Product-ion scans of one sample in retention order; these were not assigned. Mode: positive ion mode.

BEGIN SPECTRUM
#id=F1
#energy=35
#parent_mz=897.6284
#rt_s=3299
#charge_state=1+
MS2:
  329.2215		26
  533.4047		100
  546.3090		40
  584.7492		18
  588.5482		19
  589.4593		45
  593.4813		50
  619.2532		18
  642.8795		22
  672.4235		19
  680.5955		25
  726.4356		23
  740.5998		35
  777.5003		33
  785.6609		33
  786.5743		37
  808.0076		22
  810.5602		19
  812.4717		24
  833.2029		22
  842.7383		21
  847.2398		17
  851.8099		39
  862.4670		33
  863.6696		22
  869.7251		23
  879.0114		42
  880.3542		38
END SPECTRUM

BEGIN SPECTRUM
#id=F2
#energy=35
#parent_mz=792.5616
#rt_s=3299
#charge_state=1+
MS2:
  281.1362		6
  283.1937		3
  333.4082		5
  335.3364		4
  341.1983		3
  343.1453		8
  355.1794		3
  373.0890		8
  426.9689		4
  430.0828		4
  454.3543		5
  497.3809		4
  503.1473		7
  504.8090		7
  536.4062		4
  539.5359		6
  553.9039		7
  555.0582		4
  595.5699		16
  613.4937		100
  655.3857		3
  663.3116		4
  680.5889		5
  739.7498		5
  742.5549		3
  757.2230		6
  774.1412		5
  775.0002		12
END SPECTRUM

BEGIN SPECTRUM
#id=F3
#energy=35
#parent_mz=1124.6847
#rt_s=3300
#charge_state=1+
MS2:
  863.5953		1
  864.5690		2
  898.5935		2
  994.6421		3
  995.5533		8
  1037.8042		2
  1038.5906		4
  1062.7401		1
  1065.5840		28
  1066.6021		100
  1067.7253		3
  1095.5167		2
  1096.7673		4
  1105.7830		6
  1106.6501		22
END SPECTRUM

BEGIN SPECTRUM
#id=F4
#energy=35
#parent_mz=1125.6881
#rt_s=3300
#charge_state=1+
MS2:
  864.5393		1
  865.5669		2
  882.7771		1
  900.4951		2
  950.7094		1
  995.5574		5
  996.7063		8
  1038.5687		3
  1039.6836		4
  1062.8763		1
  1063.6985		1
  1066.1010		16
  1066.8542		77
  1067.6796		100
  1068.6709		2
  1096.7235		3
  1097.6987		5
  1106.6326		16
  1107.6444		30
END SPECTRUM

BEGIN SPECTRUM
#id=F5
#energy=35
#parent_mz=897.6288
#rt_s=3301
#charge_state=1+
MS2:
  295.2280		15
  398.9782		26
  493.4369		16
  531.5057		13
  533.2607		28
  573.4308		19
  593.4813		99
  599.6009		17
  613.7327		29
  615.2892		20
  653.6279		10
  721.2623		22
  737.5316		10
  767.5722		33
  772.6995		19
  777.4166		12
  780.7377		12
  782.7222		15
  796.1072		29
  806.1163		27
  810.3714		9
  812.1014		13
  828.4523		19
  829.2816		22
  863.6966		15
  878.2546		10
  879.3641		100
  880.4608		37
END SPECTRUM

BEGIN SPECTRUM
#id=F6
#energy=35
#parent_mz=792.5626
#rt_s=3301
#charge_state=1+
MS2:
  264.9515		3
  268.9698		3
  335.0740		6
  351.2907		4
  355.1390		6
  369.1326		3
  372.2034		4
  373.3066		2
  409.2029		2
  413.2623		2
  431.1985		5
  447.3939		2
  502.5956		2
  503.5192		5
  539.0732		3
  543.4918		7
  557.3466		3
  592.4271		5
  595.5076		17
  613.4317		100
  629.4969		4
  639.5172		3
  679.6395		4
  742.2856		4
  751.7878		3
  757.3213		13
  774.4537		4
  775.4744		3
END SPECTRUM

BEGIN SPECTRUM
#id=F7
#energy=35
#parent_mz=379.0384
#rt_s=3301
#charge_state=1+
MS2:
  309.9921		30
  310.9874		100
END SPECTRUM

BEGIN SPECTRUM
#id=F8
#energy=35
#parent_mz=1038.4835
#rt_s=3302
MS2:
  409.2759		29
  502.3697		22
  514.4851		18
  592.7832		73
  638.7689		100
  666.4122		31
  709.8774		38
  722.5594		55
  723.5995		68
  740.6842		25
  741.4547		29
  811.4771		35
  820.4526		42
  855.2596		24
  877.7118		18
  923.7961		49
  924.6884		58
  932.4250		92
  934.5929		20
  946.6121		25
  947.4517		51
  949.5510		48
  952.9608		52
  953.5769		45
  967.6553		50
  969.0618		19
  995.0369		26
  1010.6709		80
END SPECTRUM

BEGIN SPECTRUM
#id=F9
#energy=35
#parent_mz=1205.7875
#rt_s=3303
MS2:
  810.3498		100
  1065.9622		27
  1082.7173		38
  1084.5189		59
  1109.6453		33
  1140.1785		85
  1160.5498		16
END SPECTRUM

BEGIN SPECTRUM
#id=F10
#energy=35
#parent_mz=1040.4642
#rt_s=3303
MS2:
  503.0386		15
  514.5559		36
  529.5125		54
  552.1686		36
  620.4685		10
  710.3618		34
  724.7155		19
  725.8349		76
  813.5896		30
  857.2678		38
  879.4742		100
  884.6117		37
  926.0896		11
  948.4404		78
  950.7500		39
  953.9854		35
  954.6215		15
  968.4094		17
  981.3038		51
END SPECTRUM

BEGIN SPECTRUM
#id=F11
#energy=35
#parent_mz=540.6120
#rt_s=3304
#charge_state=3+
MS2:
  328.2037		2
  409.3605		4
  432.5121		2
  445.4688		5
  464.5799		5
  482.9333		9
  488.9084		3
  492.4643		5
  513.3193		5
  516.9666		6
  517.6887		7
  523.1166		6
  727.7115		13
  736.5218		100
  1136.6650		4
END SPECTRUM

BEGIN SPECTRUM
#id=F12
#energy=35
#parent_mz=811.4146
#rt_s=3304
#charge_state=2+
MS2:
  308.1996		2
  456.1558		2
  555.3817		2
  666.1707		10
  666.8287		2
  680.1810		47
  680.9585		11
  722.9754		10
  727.7250		4
  728.5803		3
  736.7057		100
  737.5726		27
  788.2430		17
  789.0706		6
  793.0213		4
  793.8490		5
  801.8956		5
  994.3804		3
  995.5959		2
  1065.5303		5
  1066.5468		5
  1067.6265		2
  1164.5840		10
  1165.5835		13
  1166.5338		4
  1221.6958		4
  1222.6318		5
  1359.5829		2
END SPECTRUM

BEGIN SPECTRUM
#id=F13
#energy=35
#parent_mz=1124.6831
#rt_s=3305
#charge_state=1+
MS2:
  863.4601		2
  864.5773		2
  898.6326		2
  899.7092		1
  948.5990		1
  949.6775		1
  994.6364		7
  995.6532		7
  1037.6375		3
  1038.5844		4
  1061.6836		1
  1062.8018		2
  1065.6426		94
  1066.5698		100
  1067.6876		2
  1095.6299		3
  1096.7703		4
  1105.6775		21
  1106.6433		24
END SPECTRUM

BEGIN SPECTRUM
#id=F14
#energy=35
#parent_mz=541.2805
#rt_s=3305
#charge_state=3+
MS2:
  456.2524		1
  475.2238		2
  482.2885		1
  491.5436		16
  498.0442		4
  509.9025		13
  525.7870		9
  529.4067		1
  583.1113		1
  626.4422		2
  680.1736		8
  736.8230		100
  737.4410		14
END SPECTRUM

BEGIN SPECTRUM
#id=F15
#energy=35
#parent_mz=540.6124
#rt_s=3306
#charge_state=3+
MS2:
  159.2092		2
  194.8085		4
  451.9158		3
  463.2177		2
  491.5276		24
  495.6368		5
  496.8849		4
  497.5197		7
  498.3733		3
  499.0670		2
  508.1308		2
  509.6656		4
  512.2793		2
  513.3531		2
  525.7840		27
  625.3160		1
  662.7300		8
  736.4262		100
  808.0526		2
  895.4495		3
  936.5803		4
  967.5154		12
  1029.6753		5
  1165.5011		7
  1176.3248		2
  1193.6200		2
  1221.4930		2
  1222.2755		4
END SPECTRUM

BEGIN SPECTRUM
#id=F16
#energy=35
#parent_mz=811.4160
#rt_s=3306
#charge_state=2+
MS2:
  308.2300		3
  626.3552		2
  666.1579		14
  666.9271		5
  679.9604		25
  680.6462		43
  722.7388		12
  723.4084		4
  727.7260		3
  728.3508		2
  736.7065		100
  737.5044		35
  788.3306		23
  789.0975		6
  793.2900		4
  794.0146		9
  801.7473		4
  802.4493		4
  994.4062		3
  995.5545		4
  1065.6421		6
  1066.4983		7
  1164.4980		12
  1165.5161		16
  1166.5312		6
  1221.7930		6
  1222.6829		6
  1223.5868		2
END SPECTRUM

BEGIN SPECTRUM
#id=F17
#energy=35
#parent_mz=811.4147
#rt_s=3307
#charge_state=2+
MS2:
  308.2702		4
  439.2288		2
  538.3717		2
  665.9149		12
  666.6378		11
  671.0825		2
  680.0906		62
  681.0377		14
  722.8046		24
  727.7648		6
  728.4872		4
  736.3047		65
  737.0470		100
  787.7786		11
  788.5680		21
  793.0800		8
  794.0790		8
  801.6840		8
  994.4855		4
  995.4751		4
  1065.4873		9
  1066.4467		8
  1164.4984		16
  1165.5947		17
  1166.7034		4
  1221.5414		9
  1222.6082		7
  1223.5872		3
END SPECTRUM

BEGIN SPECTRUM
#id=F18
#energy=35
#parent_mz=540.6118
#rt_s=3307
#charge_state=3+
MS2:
  294.2770		2
  340.6677		18
  407.4852		8
  416.6062		5
  506.0137		14
  509.9016		76
  512.7349		7
  657.2482		22
  680.2325		14
  682.2408		4
  697.4082		3
  736.3787		100
  737.0060		25
  813.6536		2
  1165.5328		8
  1222.7141		12
END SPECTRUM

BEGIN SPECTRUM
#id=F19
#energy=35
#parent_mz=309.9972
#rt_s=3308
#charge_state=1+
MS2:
  174.9702		2
  177.0831		6
  180.1503		2
  182.1375		1
  202.0065		8
  203.0669		1
  204.0067		21
  208.0460		4
  209.0427		7
  209.9931		2
  211.1028		3
  218.1143		2
  225.0360		2
  240.1023		4
  244.0647		31
  245.0791		6
  246.0269		59
  247.1077		8
  267.9457		52
  282.0026		100
END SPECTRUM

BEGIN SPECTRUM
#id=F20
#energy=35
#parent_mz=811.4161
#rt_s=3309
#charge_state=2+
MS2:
  456.2178		3
  665.7838		3
  666.4738		15
  671.5517		2
  680.1592		53
  680.9910		13
  682.1933		3
  722.4362		7
  723.0775		10
  728.0471		6
  736.6831		100
  737.4637		31
  788.1752		21
  789.0465		7
  793.5708		11
  794.3887		2
  801.9892		7
  994.5143		2
  995.5743		3
  1065.2922		4
  1066.4895		6
  1067.5970		2
  1164.5667		14
  1165.5979		17
  1166.6469		5
  1221.6154		6
  1222.5867		6
  1223.5759		3
END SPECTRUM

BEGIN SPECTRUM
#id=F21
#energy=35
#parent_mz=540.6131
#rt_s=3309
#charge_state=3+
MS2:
  168.2871		2
  440.6301		3
  464.1740		5
  491.1917		13
  493.9058		4
  497.7310		6
  512.3694		2
  525.2617		7
  608.4391		2
  670.6949		2
  679.9671		3
  727.9895		14
  729.5922		4
  736.2460		100
  738.2744		2
  746.6218		4
  750.8035		2
  960.1724		3
  1193.4471		5
END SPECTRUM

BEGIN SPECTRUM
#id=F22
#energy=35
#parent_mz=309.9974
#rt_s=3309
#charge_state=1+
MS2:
  174.9791		2
  177.1260		4
  180.1407		2
  202.0759		9
  204.0099		20
  208.0872		6
  209.1324		7
  210.1453		3
  211.1617		3
  218.1539		1
  224.9193		2
  240.0559		3
  242.0819		1
  244.0527		30
  245.0835		7
  246.0690		54
  247.0706		9
  267.9651		56
  281.1723		5
  282.0873		100
END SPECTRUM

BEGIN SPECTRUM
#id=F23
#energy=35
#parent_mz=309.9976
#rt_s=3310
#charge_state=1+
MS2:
  175.0439		3
  177.1054		5
  180.1266		2
  201.9624		9
  203.9425		20
  208.1302		5
  209.0593		6
  210.1253		2
  211.0043		2
  216.1072		1
  218.1454		1
  225.0893		3
  240.0485		2
  244.0465		28
  245.0096		8
  246.0522		53
  247.0460		7
  267.8912		58
  282.0540		100
END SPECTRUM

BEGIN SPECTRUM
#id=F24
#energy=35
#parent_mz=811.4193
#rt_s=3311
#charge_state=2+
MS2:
  308.2660		2
  439.1467		2
  456.1945		2
  666.1413		16
  667.0728		3
  671.3669		2
  679.7547		21
  680.4426		37
  722.6439		12
  723.4586		4
  727.7402		5
  736.6357		100
  737.4110		19
  788.2075		19
  789.1333		5
  793.1093		5
  793.8018		6
  794.4219		2
  801.8117		5
  994.5004		4
  995.4611		2
  1065.4772		7
  1066.5295		4
  1164.4875		13
  1165.5715		14
  1166.5417		3
  1221.6025		5
  1222.5499		5
END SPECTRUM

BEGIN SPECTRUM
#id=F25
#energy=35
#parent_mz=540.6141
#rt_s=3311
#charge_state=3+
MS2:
  206.0091		13
  269.1945		17
  307.1528		7
  341.3202		5
  392.5467		12
  409.3865		17
  431.4207		34
  464.4399		11
  481.3712		53
  489.7499		51
  490.9833		23
  494.9980		15
  512.3408		43
  522.2451		30
  571.3180		29
  626.3690		16
  670.5063		100
  681.5769		14
  807.4661		46
END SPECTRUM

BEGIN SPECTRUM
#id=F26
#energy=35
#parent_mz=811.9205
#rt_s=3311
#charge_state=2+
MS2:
  308.2303		2
  666.2095		11
  666.9650		7
  680.2424		50
  681.0110		24
  723.0946		18
  727.8979		4
  728.6877		5
  736.7895		100
  737.6550		48
  780.2556		2
  788.3504		16
  789.0352		14
  793.7570		8
  794.6113		4
  802.1891		8
  994.5149		3
  995.4363		3
  1065.4862		5
  1066.4910		6
  1067.4443		2
  1164.4482		8
  1165.5173		19
  1166.5217		8
  1167.5413		2
  1221.7052		3
  1222.6139		8
  1223.6995		4
END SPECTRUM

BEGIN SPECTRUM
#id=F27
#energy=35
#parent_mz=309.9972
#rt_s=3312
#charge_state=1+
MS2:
  174.9705		2
  177.0599		4
  180.0789		3
  202.0086		9
  203.1626		2
  203.9778		18
  208.1798		6
  209.1786		5
  210.0488		2
  211.1408		3
  218.1285		1
  225.0701		1
  239.9926		3
  244.0917		28
  245.1718		10
  246.0273		55
  247.0561		7
  266.7321		1
  267.8839		47
  281.9794		100
END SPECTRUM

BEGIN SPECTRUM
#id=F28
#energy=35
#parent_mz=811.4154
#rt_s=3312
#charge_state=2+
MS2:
  308.1633		2
  456.1826		2
  666.2090		13
  667.0393		4
  671.2935		2
  680.1489		44
  680.9378		16
  722.4282		5
  723.0817		11
  727.8486		4
  728.5576		2
  736.7114		100
  737.4594		27
  788.2332		17
  789.0869		7
  793.2432		6
  794.0770		7
  801.7158		4
  994.4561		3
  995.5380		2
  996.4495		2
  1065.5161		5
  1066.4229		8
  1164.5029		11
  1165.5099		19
  1166.6171		5
  1221.5559		4
  1222.5868		6
END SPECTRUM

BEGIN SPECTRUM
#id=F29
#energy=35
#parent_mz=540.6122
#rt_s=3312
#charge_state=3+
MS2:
  308.4953		12
  365.3233		11
  380.3192		9
  381.0854		6
  405.9203		18
  445.5001		3
  458.2361		4
  491.2937		3
  504.7316		4
  512.4783		15
  519.1622		44
  679.6682		9
  680.4641		19
  736.7877		100
  1221.9165		20
END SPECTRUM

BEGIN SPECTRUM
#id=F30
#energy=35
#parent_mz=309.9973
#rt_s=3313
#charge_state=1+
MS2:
  175.0554		3
  177.0855		5
  180.0879		1
  182.1796		1
  202.0833		9
  203.9469		20
  208.1320		5
  209.1441		6
  210.1877		3
  211.0578		2
  224.9758		2
  240.0200		2
  244.0085		26
  245.0143		7
  246.0664		56
  247.0827		7
  268.0156		58
  281.9987		100
END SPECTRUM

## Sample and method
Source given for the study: Brassica oleracea var. capitata
MS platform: LTQ-FT (Thermo Fisher Scientific)
This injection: organism: Brassica oleracea var. capitata; cultivar: K7-705; tissue: leaf
Study: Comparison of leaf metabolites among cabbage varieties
